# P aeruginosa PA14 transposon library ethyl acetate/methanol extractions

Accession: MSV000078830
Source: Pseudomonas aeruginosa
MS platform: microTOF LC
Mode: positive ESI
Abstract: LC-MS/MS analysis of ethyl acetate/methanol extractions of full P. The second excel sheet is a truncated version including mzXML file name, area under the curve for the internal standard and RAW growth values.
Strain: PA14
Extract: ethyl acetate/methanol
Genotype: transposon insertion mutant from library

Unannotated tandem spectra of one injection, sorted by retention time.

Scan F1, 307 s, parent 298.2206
#Product m/z	Abund
130.067	1
158.060	2
159.068	34
160.076	2
168.080	7
172.076	21
173.079	3
183.066	1
184.076	37
185.082	22
186.089	8
198.092	5
199.101	1
200.108	1
228.141	1
296.203	1
298.218	100

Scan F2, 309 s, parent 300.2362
#Product m/z	Abund
158.061	1
159.069	24
160.072	4
168.080	2
172.076	16
173.082	5
184.076	16
185.083	9
186.090	4
198.092	2
228.138	1
298.218	39
300.233	100

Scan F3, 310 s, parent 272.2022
#Product m/z	Abund
130.065	4
158.051	6
159.068	31
160.073	10
161.078	5
172.075	44
173.080	7
175.065	7
183.197	5
184.075	38
185.079	25
186.088	13
187.062	3
188.066	4
198.096	7
236.071	4
270.185	42
272.200	100

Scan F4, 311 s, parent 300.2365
#Product m/z	Abund
158.061	1
159.068	24
160.073	3
168.081	2
172.077	15
173.081	4
184.076	21
185.083	13
186.089	5
198.092	3
199.100	1
228.138	1
298.217	39
300.233	100

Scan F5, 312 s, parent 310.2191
#Product m/z	Abund
119.080	9
146.059	31
147.070	21
159.069	45
172.079	22
174.055	15
175.064	23
183.069	16
184.072	34
185.085	14
186.082	18
188.068	34
189.082	13
196.078	26
198.095	12
212.111	13
245.114	9
310.216	100

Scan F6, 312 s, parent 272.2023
#Product m/z	Abund
130.069	3
147.066	5
154.070	3
159.069	12
160.075	6
162.051	4
167.079	3
168.083	4
172.074	17
173.089	5
175.061	9
184.075	32
185.085	17
186.080	8
188.076	3
198.092	4
270.182	21
272.199	100

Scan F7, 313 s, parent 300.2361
#Product m/z	Abund
159.069	30
160.074	3
168.081	3
172.077	23
173.081	3
184.076	32
185.082	15
186.090	5
187.094	1
198.091	3
298.218	48
300.234	100

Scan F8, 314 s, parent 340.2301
#Product m/z	Abund
130.069	7
146.021	7
158.061	7
160.070	17
172.070	12
183.066	9
184.077	22
185.083	7
196.076	12
197.074	8
198.089	31
199.104	10
210.094	10
212.105	11
238.127	18
242.111	7
266.153	7
340.226	100

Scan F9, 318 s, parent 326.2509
#Product m/z	Abund
159.067	12
160.076	3
172.077	30
173.082	3
174.085	1
183.070	1
184.075	12
185.082	4
186.091	3
190.030	3
198.092	10
199.101	2
200.107	1
211.100	2
212.103	2
225.116	1
324.232	36
326.249	100

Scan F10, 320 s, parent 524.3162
#Product m/z	Abund
135.120	9
153.126	18
169.039	8
171.138	10
191.015	9
211.127	27
237.032	7
245.027	8
245.105	14
263.044	8
287.113	13
305.130	9
323.145	8
357.188	55
381.260	100
382.258	9
409.170	8
416.231	9

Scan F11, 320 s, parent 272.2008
#Product m/z	Abund
132.083	5
144.048	5
146.062	8
147.063	7
159.067	36
162.059	6
172.073	17
173.079	11
175.061	5
184.074	26
185.081	18
186.089	12
188.071	8
198.086	10
206.047	6
258.159	4
270.183	49
272.202	100

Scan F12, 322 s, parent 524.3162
#Product m/z	Abund
140.989	8
147.063	12
153.126	28
158.993	8
169.050	26
171.138	9
177.010	19
185.014	11
211.131	100
221.107	9
281.128	9
287.115	19
317.116	13
357.184	95
381.262	85
409.178	15
415.238	12
419.015	9

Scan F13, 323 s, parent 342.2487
#Product m/z	Abund
95.083	18
159.068	100
160.071	21
172.076	86
173.084	21
175.062	21
176.077	18
184.078	11
186.097	13
188.076	10
197.088	12
198.090	20
200.105	20
213.115	11
230.116	16
240.136	14
324.230	35
325.236	12

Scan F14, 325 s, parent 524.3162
#Product m/z	Abund
87.074	8
111.115	11
153.130	36
169.041	8
171.143	10
187.057	11
211.130	77
227.099	8
245.025	7
245.099	16
317.135	12
349.163	14
357.190	71
381.260	100
391.158	14
409.173	20
415.223	8
417.242	10

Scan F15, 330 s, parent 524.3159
#Product m/z	Abund
81.067	9
125.030	8
153.132	31
169.051	16
187.060	17
203.019	9
211.131	100
245.104	9
289.125	12
295.150	8
325.135	9
331.143	12
349.152	12
355.139	15
357.188	75
381.264	93
397.220	9
409.192	9

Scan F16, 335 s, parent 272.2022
#Product m/z	Abund
131.059	5
144.041	6
145.052	9
159.069	32
160.070	7
161.079	6
172.076	25
174.055	5
175.060	12
176.070	8
184.074	40
185.080	46
186.085	11
199.107	5
215.129	5
228.147	6
270.185	48
272.200	100

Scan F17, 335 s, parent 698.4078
#Product m/z	Abund
85.027	35
129.061	14
153.056	15
211.128	42
239.097	14
245.030	14
281.062	13
315.105	91
331.115	15
333.115	16
341.173	15
357.185	15
391.136	15
409.291	100
419.217	13
503.243	60
531.275	16
555.357	26

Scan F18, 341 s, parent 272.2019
#Product m/z	Abund
81.032	3
130.069	4
154.078	4
158.067	4
159.068	30
160.044	5
170.058	5
172.077	19
173.072	10
174.097	4
175.058	7
175.116	4
184.077	28
185.082	22
186.088	9
188.067	5
270.184	39
272.203	100

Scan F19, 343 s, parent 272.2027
#Product m/z	Abund
131.074	13
145.052	12
146.057	26
159.067	83
160.077	10
168.078	13
172.074	61
173.084	12
175.056	20
176.062	17
183.065	15
184.076	100
185.079	41
186.079	21
187.080	12
198.092	19
270.187	80
270.280	13

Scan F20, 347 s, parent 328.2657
#Product m/z	Abund
146.029	3
159.067	11
160.073	4
172.072	11
173.079	7
174.064	1
184.076	21
185.083	13
186.090	6
198.095	4
203.094	2
214.121	1
228.131	3
231.015	1
235.100	1
253.117	3
326.249	59
328.261	100

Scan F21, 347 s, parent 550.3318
#Product m/z	Abund
85.028	8
153.127	8
161.137	10
167.005	7
169.049	6
179.139	9
185.008	6
187.054	7
203.102	8
211.131	46
245.034	9
303.164	6
305.127	9
317.116	6
331.150	8
357.189	53
407.274	100
408.271	7

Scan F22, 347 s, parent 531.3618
#Product m/z	Abund
95.084	9
109.101	7
111.112	7
119.083	7
121.101	9
123.078	9
135.117	48
136.120	7
137.133	52
153.126	100
154.132	8
155.140	14
161.133	74
162.135	9
171.137	50
179.141	40
180.144	13
197.157	10

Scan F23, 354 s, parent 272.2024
#Product m/z	Abund
159.066	40
160.061	7
164.102	5
168.091	5
172.075	21
173.083	8
175.067	2
184.074	17
185.084	8
186.084	10
188.067	5
198.083	5
257.842	3
270.183	43
272.199	100

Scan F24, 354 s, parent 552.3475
#Product m/z	Abund
130.061	14
163.148	16
169.049	18
171.132	40
173.014	23
181.159	35
187.056	20
199.166	27
211.128	64
239.159	36
273.136	14
331.131	17
357.188	70
385.220	63
386.241	15
409.295	100
413.229	14
443.258	15

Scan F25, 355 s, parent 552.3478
#Product m/z	Abund
124.994	11
153.124	26
181.159	11
185.015	9
187.062	17
203.026	12
211.132	37
221.107	11
239.160	30
245.027	9
273.143	10
286.195	9
331.147	10
357.187	67
385.215	12
409.290	100
410.302	18
411.206	18

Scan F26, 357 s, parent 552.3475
#Product m/z	Abund
153.125	19
163.153	14
171.138	12
187.056	19
203.020	12
211.130	52
239.161	30
245.037	22
263.041	14
329.175	12
357.187	77
385.221	36
405.171	15
409.181	12
409.295	100
410.285	15
443.267	14
461.270	12

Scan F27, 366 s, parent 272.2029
#Product m/z	Abund
130.069	26
159.068	100
160.069	25
162.050	11
168.077	12
172.075	66
184.075	71
185.083	51
186.091	26
188.068	12
190.962	13
193.046	11
197.043	19
226.283	12
228.282	11
255.075	11
256.155	12
270.186	99

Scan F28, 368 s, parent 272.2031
#Product m/z	Abund
84.078	6
97.970	3
145.075	4
155.084	5
159.067	26
161.046	4
171.099	3
172.073	14
175.060	7
184.075	45
185.078	19
186.083	13
198.095	7
212.076	7
228.137	4
234.077	4
270.186	34
272.200	100

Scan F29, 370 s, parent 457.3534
#Product m/z	Abund
137.126	11
146.060	11
173.140	7
245.177	8
251.081	8
331.220	20
399.086	8
457.352	100

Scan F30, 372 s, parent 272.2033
#Product m/z	Abund
147.070	21
155.060	12
159.072	94
160.077	25
161.046	18
168.080	26
172.078	43
174.088	13
176.070	12
184.074	95
185.082	56
186.088	34
203.056	21
237.120	15
256.145	26
259.215	16
259.934	18
270.189	100

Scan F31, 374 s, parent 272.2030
#Product m/z	Abund
116.975	4
159.065	46
168.078	6
168.930	4
169.079	3
172.077	7
173.081	5
175.059	11
184.073	30
185.081	16
186.061	5
200.178	4
214.083	4
228.108	5
244.170	8
258.177	4
270.185	43
272.201	100

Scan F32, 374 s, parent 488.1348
#Product m/z	Abund
100.019	52
123.120	5
161.135	6
195.092	9
211.085	100
212.087	18
223.085	13
235.112	6
236.099	7
237.103	14
245.057	6
261.117	6
265.122	17
268.063	9
277.056	6
294.110	7
310.103	19
471.306	6

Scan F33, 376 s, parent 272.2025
#Product m/z	Abund
147.063	6
153.067	8
155.061	6
158.059	14
159.067	55
160.072	13
172.077	38
173.076	8
173.139	6
175.063	9
182.092	7
184.076	55
185.080	28
198.083	7
228.138	7
259.194	7
270.183	43
272.202	100

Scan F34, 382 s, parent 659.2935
#Product m/z	Abund
140.143	6
147.112	6
160.965	5
183.083	5
277.241	6
305.176	7
360.189	4
470.173	6
526.190	4
535.456	4
589.158	4
637.290	4
659.288	100

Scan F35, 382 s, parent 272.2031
#Product m/z	Abund
155.061	3
158.064	4
159.069	43
160.077	5
168.083	6
170.067	5
172.076	9
173.084	5
175.061	4
182.092	3
183.074	5
184.077	20
185.085	26
186.080	8
187.099	5
254.181	5
270.185	25
272.200	100

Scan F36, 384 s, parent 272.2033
#Product m/z	Abund
90.055	7
147.059	8
158.065	6
159.066	58
160.066	6
161.044	8
168.081	5
172.074	10
173.077	10
175.072	9
176.067	10
184.077	18
185.084	19
187.098	9
189.082	7
198.089	12
270.185	38
272.201	100

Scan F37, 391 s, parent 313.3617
#Product m/z	Abund
99.077	19
146.059	15
160.093	22
169.120	15
175.063	73
179.077	22
186.054	83
188.066	18
200.070	17
201.072	17
230.120	17
240.765	19
242.122	16
247.116	18
275.164	22
296.332	100
297.328	19
305.276	30

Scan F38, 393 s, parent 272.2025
#Product m/z	Abund
145.052	6
159.067	39
160.078	18
168.082	3
172.074	11
173.077	5
175.065	8
184.074	31
185.083	4
187.063	5
200.115	3
255.076	5
269.317	3
270.186	54
272.199	100

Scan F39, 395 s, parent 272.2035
#Product m/z	Abund
105.072	4
146.059	4
147.070	6
158.057	5
159.067	29
160.075	4
168.084	8
172.075	12
175.063	9
183.068	5
184.077	25
185.084	13
186.086	9
198.092	3
200.115	7
219.092	4
270.181	44
272.201	100

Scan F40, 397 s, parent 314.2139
#Product m/z	Abund
126.008	37
160.068	44
172.075	47
174.052	74
175.064	88
177.035	30
188.069	100
189.073	37
211.100	41
212.073	30
226.109	38
254.190	37
254.271	30
256.135	33
258.138	39
287.155	30
296.321	47
312.191	31

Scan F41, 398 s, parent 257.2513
#Product m/z	Abund
83.053	17
89.059	12
133.051	26
146.058	25
158.067	14
159.083	12
175.063	100
176.062	21
186.063	12
189.073	25
201.072	15
202.085	25
210.221	12

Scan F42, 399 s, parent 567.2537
#Product m/z	Abund
73.024	5
111.074	6
150.131	5
183.169	5
187.106	7
191.173	5
209.187	6
210.184	5
225.220	5
247.242	11
265.248	15
266.063	9
266.261	6
284.272	6
294.059	100
295.062	14
295.149	7
552.940	5

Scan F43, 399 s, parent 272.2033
#Product m/z	Abund
130.069	6
132.046	5
144.071	5
154.054	6
159.066	32
160.072	7
161.086	5
168.087	8
172.077	21
172.955	6
173.080	7
175.061	21
184.074	47
185.084	12
198.091	7
270.186	46
270.311	5
272.202	100

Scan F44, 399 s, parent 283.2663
#Product m/z	Abund
85.098	48
93.067	39
95.083	22
97.060	28
111.081	37
135.111	21
136.068	24
146.062	39
158.059	26
175.063	48
186.057	100
188.072	26
198.100	25
199.115	23
200.070	22
202.082	27
205.196	22
248.069	23

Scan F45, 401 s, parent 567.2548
#Product m/z	Abund
81.073	5
123.113	7
153.126	5
163.148	6
209.187	6
210.138	5
233.064	6
247.245	18
248.248	6
265.254	32
266.063	10
283.255	8
284.290	6
294.062	100
295.060	5
529.488	6
530.496	6
567.247	24

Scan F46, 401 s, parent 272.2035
#Product m/z	Abund
92.062	4
130.064	5
158.067	8
159.068	36
160.071	12
171.099	3
172.078	10
173.089	3
175.068	10
183.074	6
184.077	29
185.084	15
186.088	5
195.026	5
198.092	5
202.086	4
270.187	21
272.201	100

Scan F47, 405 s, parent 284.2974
#Product m/z	Abund
89.041	6
90.049	6
143.086	5
172.079	7
174.054	9
175.064	29
183.064	15
184.071	6
186.055	100
186.178	7
187.054	8
188.063	11
192.073	7
198.101	9
200.070	9
212.073	6
214.120	9
284.293	16

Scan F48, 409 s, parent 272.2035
#Product m/z	Abund
159.067	20
160.069	6
172.073	18
173.079	10
175.067	8
176.070	6
184.073	44
185.085	11
186.090	13
187.094	3
188.066	6
189.070	3
198.091	5
200.106	4
246.105	3
249.940	3
270.189	33
272.202	100

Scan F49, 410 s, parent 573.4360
#Product m/z	Abund
111.041	15
202.122	12
213.133	7
237.090	9
248.079	8
280.188	12
286.177	20
307.183	10
410.331	8
460.136	11
516.279	8
573.435	100

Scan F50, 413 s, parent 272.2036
#Product m/z	Abund
120.070	10
159.068	96
161.070	9
168.080	25
170.066	7
171.074	9
172.077	45
173.080	21
183.065	8
184.076	100
185.083	31
186.081	8
188.066	7
196.105	9
199.097	7
238.141	9
243.194	6
270.187	36

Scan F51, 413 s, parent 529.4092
#Product m/z	Abund
155.068	17
179.145	5
211.128	6
254.170	6
276.074	6
284.139	8
356.292	4
357.219	4
359.221	5
371.232	4
381.246	5
429.332	5
527.325	9
529.407	100

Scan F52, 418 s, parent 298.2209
#Product m/z	Abund
144.071	8
155.068	8
159.070	33
160.074	23
172.075	32
173.089	8
183.070	7
184.057	10
185.083	20
186.050	10
198.083	7
210.092	8
224.102	7
253.094	11
286.216	10
295.741	7
296.195	8
298.219	100

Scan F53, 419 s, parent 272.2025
#Product m/z	Abund
92.056	5
132.046	4
154.062	3
158.059	5
159.067	42
160.068	7
168.078	5
172.078	22
173.087	5
175.061	3
184.075	33
185.087	13
186.056	12
190.892	3
200.115	3
207.908	2
270.187	39
272.200	100

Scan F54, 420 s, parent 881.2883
#Product m/z	Abund
116.052	9
128.146	3
172.115	31
173.119	4
174.112	5
286.034	7
288.028	3
471.104	100
472.107	27
473.102	46
474.102	14
475.099	5

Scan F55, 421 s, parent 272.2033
#Product m/z	Abund
130.061	4
147.070	8
150.914	3
159.067	32
160.068	7
168.080	5
172.075	18
173.077	4
175.064	10
184.076	27
185.080	16
186.077	3
187.054	4
198.082	3
200.097	3
258.190	4
270.186	29
272.201	100

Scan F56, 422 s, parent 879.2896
#Product m/z	Abund
93.043	4
116.054	8
172.115	30
177.087	3
189.082	4
201.072	3
219.158	3
268.010	4
269.003	4
270.175	4
286.037	7
287.177	4
471.102	100
472.102	23
473.104	36
474.108	9
547.200	4
762.240	5

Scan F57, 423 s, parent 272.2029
#Product m/z	Abund
131.074	3
159.068	30
160.077	4
168.086	7
170.066	3
172.075	34
173.080	5
176.062	3
184.075	34
185.079	12
186.089	3
188.078	5
228.147	3
242.162	3
256.053	3
256.176	3
270.185	38
272.200	100

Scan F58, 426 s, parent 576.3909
#Product m/z	Abund
161.127	6
183.203	10
190.056	11
236.051	7
299.171	8
318.138	6
331.173	9
351.188	6
371.159	11
444.265	6
486.468	8
498.832	7
537.339	15
543.271	6
565.224	6
576.382	100

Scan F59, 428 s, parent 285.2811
#Product m/z	Abund
91.049	5
115.053	4
121.082	4
132.070	5
145.052	6
146.062	10
147.062	6
148.069	4
158.059	8
159.057	5
175.060	41
186.054	100
188.071	16
189.073	8
198.098	11
200.070	6
201.069	8
202.078	6

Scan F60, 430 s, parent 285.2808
#Product m/z	Abund
116.053	6
135.118	6
146.058	28
147.062	13
159.067	16
169.046	6
170.091	6
174.050	14
175.061	98
176.066	14
184.070	9
186.055	100
187.054	17
188.071	28
197.079	7
198.090	10
200.067	9
202.089	12
